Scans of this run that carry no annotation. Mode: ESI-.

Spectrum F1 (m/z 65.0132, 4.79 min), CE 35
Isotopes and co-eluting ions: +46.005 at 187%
|m/z|intensité|
|-----|-----|
|55.991|1|
|65.013|100|

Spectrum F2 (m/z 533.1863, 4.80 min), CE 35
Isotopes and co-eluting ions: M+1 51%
|m/z|intensité|
|-----|-----|
|134.046|100|
|266.090|4|

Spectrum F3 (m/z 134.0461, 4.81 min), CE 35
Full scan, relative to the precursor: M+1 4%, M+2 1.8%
|m/z|intensité|
|-----|-----|
|65.013|1|
|92.024|5|
|107.035|21|
|134.046|100|

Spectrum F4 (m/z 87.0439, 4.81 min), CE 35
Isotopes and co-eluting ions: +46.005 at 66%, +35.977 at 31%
|m/z|intensité|
|-----|-----|
|51.134|3|
|53.757|3|
|56.470|3|
|60.002|3|
|69.656|3|
|72.374|3|
|79.846|3|
|84.348|3|
|87.044|100|

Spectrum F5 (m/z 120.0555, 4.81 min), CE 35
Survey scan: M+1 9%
|m/z|intensité|
|-----|-----|
|55.043|1|
|61.987|3|
|65.013|2|
|69.023|1|
|79.029|5|
|79.956|2|
|86.037|1|
|103.919|3|
|105.032|2|
|120.056|100|

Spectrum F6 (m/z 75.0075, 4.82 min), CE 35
|m/z|intensité|
|-----|-----|
|58.112|4|
|58.165|4|
|59.386|4|
|59.966|23|
|61.382|4|
|72.992|8|
|75.008|100|

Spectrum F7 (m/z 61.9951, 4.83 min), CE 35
|m/z|intensité|
|-----|-----|
|61.987|100|
|61.995|23|

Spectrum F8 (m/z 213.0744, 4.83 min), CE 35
|m/z|intensité|
|-----|-----|
|63.961|10|
|64.969|21|
|92.049|3|
|93.053|3|
|136.043|3|
|141.001|3|
|142.004|5|
|147.100|8|
|149.116|12|
|213.078|100|

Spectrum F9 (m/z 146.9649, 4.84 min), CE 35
|m/z|intensité|
|-----|-----|
|61.987|100|
|105.045|3|

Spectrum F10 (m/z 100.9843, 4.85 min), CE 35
|m/z|intensité|
|-----|-----|
|56.995|85|
|58.029|48|
|60.992|52|
|67.996|49|
|74.993|84|
|84.950|100|

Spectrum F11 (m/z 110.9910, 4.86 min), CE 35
|m/z|intensité|
|-----|-----|
|58.029|2|
|68.013|2|
|81.952|77|
|82.960|4|
|110.991|100|

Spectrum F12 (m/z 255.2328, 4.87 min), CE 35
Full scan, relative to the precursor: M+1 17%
|m/z|intensité|
|-----|-----|
|108.995|6|
|255.233|100|

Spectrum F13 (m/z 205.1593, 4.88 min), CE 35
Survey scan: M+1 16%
|m/z|intensité|
|-----|-----|
|56.995|3|
|59.984|1|
|166.054|2|
|189.128|1|
|205.159|100|

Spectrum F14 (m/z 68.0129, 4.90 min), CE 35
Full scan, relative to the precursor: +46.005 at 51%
|m/z|intensité|
|-----|-----|
|50.002|40|
|50.513|1|
|56.455|1|
|61.379|1|
|65.039|1|
|65.997|3|
|68.013|100|

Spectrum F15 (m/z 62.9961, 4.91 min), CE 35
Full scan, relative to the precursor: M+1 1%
|m/z|intensité|
|-----|-----|
|62.996|100|

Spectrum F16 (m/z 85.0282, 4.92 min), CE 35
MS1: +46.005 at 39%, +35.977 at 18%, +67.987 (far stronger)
|m/z|intensité|
|-----|-----|
|64.037|10|
|72.003|9|
|72.053|9|
|85.028|100|

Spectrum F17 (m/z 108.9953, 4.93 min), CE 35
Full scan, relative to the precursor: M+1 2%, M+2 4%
|m/z|intensité|
|-----|-----|
|67.029|3|
|79.956|81|
|80.964|3|
|108.995|100|

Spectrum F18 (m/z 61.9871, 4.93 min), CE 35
|m/z|intensité|
|-----|-----|
|61.987|100|
|61.995|22|

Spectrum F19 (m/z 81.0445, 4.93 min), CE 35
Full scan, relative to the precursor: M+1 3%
|m/z|intensité|
|-----|-----|
|64.018|5|
|65.013|18|
|75.895|1|
|81.045|100|

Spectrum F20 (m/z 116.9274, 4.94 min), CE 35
|m/z|intensité|
|-----|-----|
|57.033|1|
|73.028|3|
|90.009|3|
|99.925|19|
|116.927|100|

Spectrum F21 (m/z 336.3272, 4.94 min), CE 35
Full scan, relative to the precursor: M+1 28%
|m/z|intensité|
|-----|-----|
|55.948|2|
|58.029|6|
|72.023|2|
|108.995|10|
|116.041|2|
|130.074|2|
|252.258|2|
|274.882|2|
|318.888|2|
|336.327|100|

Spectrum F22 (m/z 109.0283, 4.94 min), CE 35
|m/z|intensité|
|-----|-----|
|67.029|4|
|79.956|100|
|80.964|5|
|109.028|3|

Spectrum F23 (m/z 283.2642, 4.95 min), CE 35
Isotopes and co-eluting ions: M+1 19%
|m/z|intensité|
|-----|-----|
|108.995|1|
|283.264|100|

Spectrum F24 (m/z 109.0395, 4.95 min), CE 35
|m/z|intensité|
|-----|-----|
|79.956|100|
|80.964|5|

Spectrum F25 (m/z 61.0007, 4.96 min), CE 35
|m/z|intensité|
|-----|-----|
|60.992|100|

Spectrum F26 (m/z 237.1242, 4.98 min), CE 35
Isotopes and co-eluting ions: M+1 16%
|m/z|intensité|
|-----|-----|
|61.987|2|
|150.128|1|
|152.038|1|
|153.019|1|
|169.796|1|
|193.134|8|
|237.124|100|

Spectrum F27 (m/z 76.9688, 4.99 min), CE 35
|m/z|intensité|
|-----|-----|
|59.966|4|
|59.984|2|
|76.969|100|

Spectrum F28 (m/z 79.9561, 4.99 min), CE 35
|m/z|intensité|
|-----|-----|
|79.956|100|

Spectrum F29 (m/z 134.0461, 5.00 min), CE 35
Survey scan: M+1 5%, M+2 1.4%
|m/z|intensité|
|-----|-----|
|92.024|5|
|107.035|21|
|134.046|100|

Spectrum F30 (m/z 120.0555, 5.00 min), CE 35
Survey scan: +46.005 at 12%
|m/z|intensité|
|-----|-----|
|79.029|6|
|103.919|6|
|120.056|100|

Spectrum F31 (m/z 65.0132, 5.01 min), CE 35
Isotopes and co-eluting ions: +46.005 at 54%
|m/z|intensité|
|-----|-----|
|63.961|1|
|64.005|2|
|64.969|1|
|65.013|100|

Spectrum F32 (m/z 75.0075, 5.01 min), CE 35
|m/z|intensité|
|-----|-----|
|54.873|4|
|59.207|4|
|59.966|24|
|61.488|4|
|69.700|4|
|75.008|100|

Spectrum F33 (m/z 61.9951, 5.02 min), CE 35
|m/z|intensité|
|-----|-----|
|61.987|100|
|61.995|21|

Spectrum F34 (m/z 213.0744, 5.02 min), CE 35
|m/z|intensité|
|-----|-----|
|63.961|9|
|64.969|20|
|92.049|3|
|93.053|3|
|136.043|3|
|141.001|3|
|142.004|5|
|147.100|7|
|149.116|12|
|213.078|100|

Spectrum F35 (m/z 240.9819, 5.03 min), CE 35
|m/z|intensité|
|-----|-----|
|79.956|6|
|108.995|100|
|240.982|4|

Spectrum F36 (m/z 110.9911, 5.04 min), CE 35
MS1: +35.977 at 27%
|m/z|intensité|
|-----|-----|
|81.952|81|
|81.960|11|
|82.960|3|
|110.991|100|

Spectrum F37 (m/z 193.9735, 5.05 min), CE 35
|m/z|intensité|
|-----|-----|
|61.987|85|
|79.956|5|
|108.995|100|
|193.973|3|

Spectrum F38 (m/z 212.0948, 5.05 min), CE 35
|m/z|intensité|
|-----|-----|
|63.961|47|
|64.969|100|
|92.049|31|
|93.034|3|
|134.027|3|
|136.043|22|
|141.001|42|
|146.097|38|
|148.112|58|
|156.012|18|

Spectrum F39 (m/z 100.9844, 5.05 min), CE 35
|m/z|intensité|
|-----|-----|
|56.995|100|
|58.029|94|
|60.992|53|
|84.950|66|
|96.965|41|

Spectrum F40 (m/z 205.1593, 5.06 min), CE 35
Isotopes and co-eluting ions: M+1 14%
|m/z|intensité|
|-----|-----|
|56.995|2|
|166.053|2|
|189.128|1|
|205.159|100|

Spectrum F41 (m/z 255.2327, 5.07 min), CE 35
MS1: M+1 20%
|m/z|intensité|
|-----|-----|
|108.995|8|
|220.851|1|
|255.233|100|

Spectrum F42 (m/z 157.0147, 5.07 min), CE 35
|m/z|intensité|
|-----|-----|
|65.013|7|
|74.993|3|
|78.972|5|
|79.980|5|
|90.970|19|
|92.049|17|
|93.053|67|
|115.029|5|
|130.040|23|
|157.015|100|

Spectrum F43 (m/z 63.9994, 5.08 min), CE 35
|m/z|intensité|
|-----|-----|
|58.936|3|
|63.999|100|

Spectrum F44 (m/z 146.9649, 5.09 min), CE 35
|m/z|intensité|
|-----|-----|
|61.987|100|
|65.013|3|
|91.029|4|
|105.045|9|
|119.024|6|

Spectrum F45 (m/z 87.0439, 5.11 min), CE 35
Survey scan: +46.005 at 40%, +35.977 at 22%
|m/z|intensité|
|-----|-----|
|58.812|3|
|62.208|3|
|69.337|3|
|75.407|3|
|79.758|3|
|85.413|3|
|87.044|100|

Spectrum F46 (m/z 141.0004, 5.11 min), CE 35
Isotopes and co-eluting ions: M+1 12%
|m/z|intensité|
|-----|-----|
|61.087|14|
|63.961|81|
|68.921|17|
|70.001|14|
|74.993|84|
|80.964|100|
|99.055|15|
|122.947|15|
|132.946|15|
|141.001|73|

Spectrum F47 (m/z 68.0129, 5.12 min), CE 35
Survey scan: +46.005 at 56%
|m/z|intensité|
|-----|-----|
|50.002|35|
|52.916|1|
|55.336|1|
|65.116|1|
|65.997|3|
|68.013|100|

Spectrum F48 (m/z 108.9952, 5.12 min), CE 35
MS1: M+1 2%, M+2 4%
|m/z|intensité|
|-----|-----|
|79.956|81|
|80.964|4|
|108.995|100|

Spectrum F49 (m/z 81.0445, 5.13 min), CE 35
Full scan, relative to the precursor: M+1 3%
|m/z|intensité|
|-----|-----|
|64.018|5|
|65.013|18|
|81.045|100|

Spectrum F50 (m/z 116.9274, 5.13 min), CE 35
|m/z|intensité|
|-----|-----|
|68.977|1|
|73.028|3|
|90.009|2|
|95.970|1|
|99.925|23|
|116.927|100|

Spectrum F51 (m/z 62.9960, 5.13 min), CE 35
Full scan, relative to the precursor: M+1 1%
|m/z|intensité|
|-----|-----|
|62.996|100|

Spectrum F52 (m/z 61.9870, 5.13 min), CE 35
|m/z|intensité|
|-----|-----|
|61.987|100|
|61.995|23|

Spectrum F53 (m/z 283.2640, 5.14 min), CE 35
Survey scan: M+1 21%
|m/z|intensité|
|-----|-----|
|108.995|2|
|283.265|100|

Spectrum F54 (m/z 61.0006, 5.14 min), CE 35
|m/z|intensité|
|-----|-----|
|60.992|100|

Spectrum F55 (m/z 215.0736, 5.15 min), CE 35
|m/z|intensité|
|-----|-----|
|65.957|10|
|66.965|22|
|93.053|3|
|108.995|10|
|142.996|3|
|144.000|5|
|144.008|6|
|147.100|7|
|149.116|12|
|215.074|100|

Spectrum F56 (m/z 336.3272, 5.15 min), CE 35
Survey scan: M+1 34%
|m/z|intensité|
|-----|-----|
|50.070|2|
|58.029|2|
|75.060|2|
|108.995|8|
|160.057|2|
|274.882|4|
|336.327|100|

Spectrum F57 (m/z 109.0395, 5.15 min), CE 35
|m/z|intensité|
|-----|-----|
|79.956|100|
|80.964|4|

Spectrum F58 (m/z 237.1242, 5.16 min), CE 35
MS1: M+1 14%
|m/z|intensité|
|-----|-----|
|79.954|1|
|150.128|1|
|193.134|7|
|221.115|2|
|237.124|100|

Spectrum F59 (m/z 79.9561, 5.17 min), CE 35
|m/z|intensité|
|-----|-----|
|79.956|100|

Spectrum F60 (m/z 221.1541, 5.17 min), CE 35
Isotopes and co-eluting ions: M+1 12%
|m/z|intensité|
|-----|-----|
|56.995|1|
|71.049|1|
|134.037|1|
|150.152|1|
|193.092|1|
|205.909|1|
|207.139|1|
|221.154|100|

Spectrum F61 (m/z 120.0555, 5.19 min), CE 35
|m/z|intensité|
|-----|-----|
|52.913|2|
|61.960|2|
|65.013|3|
|72.084|2|
|93.033|3|
|103.919|4|
|120.056|100|

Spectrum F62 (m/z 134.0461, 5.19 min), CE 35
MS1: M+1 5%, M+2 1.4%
|m/z|intensité|
|-----|-----|
|65.013|1|
|92.024|5|
|107.035|22|
|134.046|100|

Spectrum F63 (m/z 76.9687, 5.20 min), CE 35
|m/z|intensité|
|-----|-----|
|59.966|3|
|59.984|2|
|76.969|100|

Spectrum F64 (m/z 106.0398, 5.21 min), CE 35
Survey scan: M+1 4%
|m/z|intensité|
|-----|-----|
|59.995|4|
|64.018|10|
|65.013|14|
|106.040|100|

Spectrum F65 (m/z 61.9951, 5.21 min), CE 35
|m/z|intensité|
|-----|-----|
|61.987|100|
|61.995|23|

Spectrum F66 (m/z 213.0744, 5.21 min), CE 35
|m/z|intensité|
|-----|-----|
|63.961|10|
|64.969|20|
|92.049|3|
|93.053|3|
|136.043|3|
|141.001|3|
|142.004|4|
|147.100|7|
|149.116|12|
|213.078|100|

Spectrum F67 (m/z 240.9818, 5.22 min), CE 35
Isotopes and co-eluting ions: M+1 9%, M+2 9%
|m/z|intensité|
|-----|-----|
|79.956|6|
|108.995|100|
|240.982|4|

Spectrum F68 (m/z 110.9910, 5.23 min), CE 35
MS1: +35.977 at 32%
|m/z|intensité|
|-----|-----|
|81.952|75|
|81.960|10|
|82.960|4|
|110.991|100|

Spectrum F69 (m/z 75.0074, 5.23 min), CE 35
|m/z|intensité|
|-----|-----|
|56.458|5|
|58.081|4|
|59.966|26|
|61.877|4|
|63.696|4|
|65.490|4|
|72.188|5|
|72.491|6|
|75.008|100|

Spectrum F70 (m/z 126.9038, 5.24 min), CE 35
|m/z|intensité|
|-----|-----|
|126.904|100|

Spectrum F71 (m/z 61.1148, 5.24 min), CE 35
|m/z|intensité|
|-----|-----|
|60.992|100|

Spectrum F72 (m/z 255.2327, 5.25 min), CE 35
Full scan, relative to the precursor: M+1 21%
|m/z|intensité|
|-----|-----|
|108.995|8|
|255.233|100|

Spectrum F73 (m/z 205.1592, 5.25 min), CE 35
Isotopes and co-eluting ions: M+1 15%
|m/z|intensité|
|-----|-----|
|56.995|2|
|61.987|1|
|166.054|2|
|189.128|1|
|205.159|100|

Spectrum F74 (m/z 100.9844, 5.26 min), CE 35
|m/z|intensité|
|-----|-----|
|56.994|100|
|58.029|54|
|71.990|48|
|72.010|66|
|74.056|53|
|79.095|44|
|84.950|85|
|89.080|50|

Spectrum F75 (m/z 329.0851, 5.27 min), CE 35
|m/z|intensité|
|-----|-----|
|52.954|3|
|54.961|3|
|61.987|100|
|96.963|3|
|108.995|9|
|134.046|5|
|136.937|3|
|222.877|6|
|274.894|12|

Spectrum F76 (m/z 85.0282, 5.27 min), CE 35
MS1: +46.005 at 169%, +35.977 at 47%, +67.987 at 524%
|m/z|intensité|
|-----|-----|
|63.035|8|
|85.028|100|

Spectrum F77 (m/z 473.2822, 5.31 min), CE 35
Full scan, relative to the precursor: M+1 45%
|m/z|intensité|
|-----|-----|
|72.102|1|
|90.962|1|
|108.995|3|
|138.097|1|
|199.181|1|
|205.159|7|
|227.079|1|
|270.141|1|
|457.252|4|
|473.283|100|

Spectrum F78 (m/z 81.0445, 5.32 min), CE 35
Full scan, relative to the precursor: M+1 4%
|m/z|intensité|
|-----|-----|
|64.018|5|
|65.013|18|
|81.045|100|

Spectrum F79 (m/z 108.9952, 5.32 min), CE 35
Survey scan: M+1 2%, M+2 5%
|m/z|intensité|
|-----|-----|
|67.029|3|
|79.956|79|
|80.964|4|
|108.995|100|

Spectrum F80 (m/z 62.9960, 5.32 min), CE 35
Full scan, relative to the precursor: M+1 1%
|m/z|intensité|
|-----|-----|
|62.996|100|

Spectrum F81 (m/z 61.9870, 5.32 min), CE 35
|m/z|intensité|
|-----|-----|
|61.987|100|
|61.995|22|

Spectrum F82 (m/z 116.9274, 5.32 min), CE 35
|m/z|intensité|
|-----|-----|
|73.028|3|
|73.922|1|
|88.072|1|
|90.009|2|
|99.925|19|
|116.927|100|

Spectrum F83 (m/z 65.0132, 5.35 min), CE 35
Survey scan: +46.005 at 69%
|m/z|intensité|
|-----|-----|
|64.006|2|
|64.969|2|
|65.013|100|

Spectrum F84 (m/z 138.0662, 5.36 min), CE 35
|m/z|intensité|
|-----|-----|
|54.851|14|
|65.379|14|
|66.327|15|
|69.373|14|
|75.175|14|
|82.178|15|
|96.055|25|
|108.021|100|
|116.678|15|

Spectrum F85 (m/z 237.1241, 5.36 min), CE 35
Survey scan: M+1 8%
|m/z|intensité|
|-----|-----|
|57.905|1|
|61.987|1|
|78.891|1|
|94.865|1|
|150.127|1|
|184.938|1|
|193.134|6|
|198.087|1|
|210.078|1|
|237.124|100|

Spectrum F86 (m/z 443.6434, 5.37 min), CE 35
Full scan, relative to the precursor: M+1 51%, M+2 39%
|m/z|intensité|
|-----|-----|
|108.995|17|
|126.904|11|
|166.054|34|
|168.157|11|
|175.157|12|
|205.883|13|
|316.739|100|
|382.840|14|

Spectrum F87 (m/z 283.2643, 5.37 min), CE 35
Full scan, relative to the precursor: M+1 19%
|m/z|intensité|
|-----|-----|
|108.995|1|
|283.264|100|

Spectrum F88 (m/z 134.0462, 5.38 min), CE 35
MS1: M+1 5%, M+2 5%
|m/z|intensité|
|-----|-----|
|65.013|1|
|92.024|5|
|107.035|22|
|134.046|100|

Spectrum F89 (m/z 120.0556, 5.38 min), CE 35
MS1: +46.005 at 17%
|m/z|intensité|
|-----|-----|
|61.987|4|
|65.003|2|
|65.013|3|
|65.997|3|
|78.927|2|
|79.029|3|
|105.032|3|
|120.056|100|

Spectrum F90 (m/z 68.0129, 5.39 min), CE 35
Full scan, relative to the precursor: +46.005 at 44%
|m/z|intensité|
|-----|-----|
|50.002|40|
|52.370|1|
|56.158|1|
|57.217|1|
|63.908|1|
|65.997|3|
|68.013|100|

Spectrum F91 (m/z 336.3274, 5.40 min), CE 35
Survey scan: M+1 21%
|m/z|intensité|
|-----|-----|
|52.995|2|
|58.029|3|
|108.995|9|
|187.999|3|
|215.266|2|
|274.881|4|
|318.888|3|
|336.327|100|

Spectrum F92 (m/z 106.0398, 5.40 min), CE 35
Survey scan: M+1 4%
|m/z|intensité|
|-----|-----|
|59.995|3|
|64.018|12|
|65.013|13|
|104.099|1|
|106.040|100|

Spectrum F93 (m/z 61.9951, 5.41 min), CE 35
|m/z|intensité|
|-----|-----|
|61.987|100|
|61.995|23|

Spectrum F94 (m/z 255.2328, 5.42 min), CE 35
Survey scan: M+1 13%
|m/z|intensité|
|-----|-----|
|108.995|5|
|255.233|100|

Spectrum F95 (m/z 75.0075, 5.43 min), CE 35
|m/z|intensité|
|-----|-----|
|59.966|25|
|66.831|4|
|69.574|4|
|71.585|4|
|72.174|5|
|72.192|4|
|75.008|100|

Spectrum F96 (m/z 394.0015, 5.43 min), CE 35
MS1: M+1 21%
|m/z|intensité|
|-----|-----|
|69.049|10|
|106.940|10|
|126.904|100|
|151.094|10|
|160.196|11|
|166.054|19|
|174.039|10|
|218.029|12|
|218.067|47|
|273.942|11|

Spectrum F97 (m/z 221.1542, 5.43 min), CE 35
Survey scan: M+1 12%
|m/z|intensité|
|-----|-----|
|61.987|1|
|69.100|1|
|71.049|1|
|106.130|1|
|137.961|1|
|151.889|1|
|164.084|1|
|207.139|2|
|216.140|1|
|221.154|100|

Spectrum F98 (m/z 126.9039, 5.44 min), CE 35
|m/z|intensité|
|-----|-----|
|126.904|100|

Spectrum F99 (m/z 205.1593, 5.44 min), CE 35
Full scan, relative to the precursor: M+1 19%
|m/z|intensité|
|-----|-----|
|56.995|3|
|59.984|1|
|166.054|3|
|205.159|100|

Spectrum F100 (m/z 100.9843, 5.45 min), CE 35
|m/z|intensité|
|-----|-----|
|56.995|100|
|60.992|29|
|69.908|25|
|84.950|35|

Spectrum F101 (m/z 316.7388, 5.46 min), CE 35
|m/z|intensité|
|-----|-----|
|126.904|11|
|316.739|100|

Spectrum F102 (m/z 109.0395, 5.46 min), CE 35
|m/z|intensité|
|-----|-----|
|67.029|7|
|79.956|100|
|80.964|4|
|109.040|3|

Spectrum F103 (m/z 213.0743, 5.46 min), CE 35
|m/z|intensité|
|-----|-----|
|63.961|10|
|64.969|21|
|92.049|3|
|93.053|3|
|136.043|3|
|141.001|4|
|142.004|4|
|147.100|7|
|149.116|12|
|213.078|100|

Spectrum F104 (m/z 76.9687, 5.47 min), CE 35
|m/z|intensité|
|-----|-----|
|59.966|3|
|59.984|4|
|76.969|100|

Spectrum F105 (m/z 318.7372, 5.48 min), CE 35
|m/z|intensité|
|-----|-----|
|126.904|12|
|166.017|1|
|166.054|1|
|318.737|100|

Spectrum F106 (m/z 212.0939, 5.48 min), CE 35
|m/z|intensité|
|-----|-----|
|63.961|46|
|64.969|100|
|92.049|28|
|93.033|3|
|134.027|4|
|136.043|23|
|141.001|42|
|146.097|35|
|148.112|59|
|156.012|18|

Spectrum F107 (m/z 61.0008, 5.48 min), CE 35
|m/z|intensité|
|-----|-----|
|60.992|100|

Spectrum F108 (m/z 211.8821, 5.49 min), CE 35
|m/z|intensité|
|-----|-----|
|63.961|45|
|64.969|100|
|92.049|29|
|126.904|3|
|134.027|3|
|136.043|21|
|141.001|41|
|146.097|38|
|148.112|59|
|156.012|17|

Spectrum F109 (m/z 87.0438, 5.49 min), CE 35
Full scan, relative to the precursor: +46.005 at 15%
|m/z|intensité|
|-----|-----|
|52.219|4|
|60.603|3|
|61.300|3|
|70.196|3|
|76.687|3|
|78.365|3|
|82.792|3|
|87.044|100|

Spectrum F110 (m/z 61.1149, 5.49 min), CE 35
|m/z|intensité|
|-----|-----|
|60.992|100|

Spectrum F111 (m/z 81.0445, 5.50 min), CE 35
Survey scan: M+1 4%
|m/z|intensité|
|-----|-----|
|64.018|5|
|65.013|19|
|81.045|100|

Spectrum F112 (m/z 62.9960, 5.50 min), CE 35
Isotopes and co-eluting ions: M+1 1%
|m/z|intensité|
|-----|-----|
|62.996|100|

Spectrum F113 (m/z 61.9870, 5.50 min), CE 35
|m/z|intensité|
|-----|-----|
|61.987|100|
|61.995|21|

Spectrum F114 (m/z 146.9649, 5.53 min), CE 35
|m/z|intensité|
|-----|-----|
|61.987|100|
|105.045|4|
|119.024|2|
|119.092|2|
|143.851|2|

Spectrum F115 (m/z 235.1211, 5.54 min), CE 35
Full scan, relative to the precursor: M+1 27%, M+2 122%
|m/z|intensité|
|-----|-----|
|177.091|32|
|190.099|2|
|207.138|4|
|217.087|4|
|217.110|5|
|218.095|13|
|220.017|2|
|220.097|5|
|220.147|2|
|235.121|100|

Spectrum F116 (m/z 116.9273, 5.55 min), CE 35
|m/z|intensité|
|-----|-----|
|72.061|1|
|73.028|4|
|90.009|4|
|99.925|22|
|116.927|100|

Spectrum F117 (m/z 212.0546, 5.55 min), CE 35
|m/z|intensité|
|-----|-----|
|63.961|49|
|64.969|100|
|92.049|30|
|93.034|3|
|134.027|4|
|136.043|23|
|141.001|46|
|146.097|36|
|148.112|60|
|156.012|19|

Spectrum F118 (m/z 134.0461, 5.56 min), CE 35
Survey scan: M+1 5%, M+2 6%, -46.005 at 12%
|m/z|intensité|
|-----|-----|
|65.013|2|
|92.024|5|
|107.035|21|
|134.046|100|

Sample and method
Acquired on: Q Exactive
Study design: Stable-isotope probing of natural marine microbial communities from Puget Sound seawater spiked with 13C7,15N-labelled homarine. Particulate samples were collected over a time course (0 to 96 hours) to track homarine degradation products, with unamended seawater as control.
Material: standard mix of compounds in water
Run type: standard
Method: HILIC negative mode DDA
Sample: sample source: Standards; chromatography: HILIC; SeQuant ZIC- pHILIC (150 x 2.1mm,5um)
Data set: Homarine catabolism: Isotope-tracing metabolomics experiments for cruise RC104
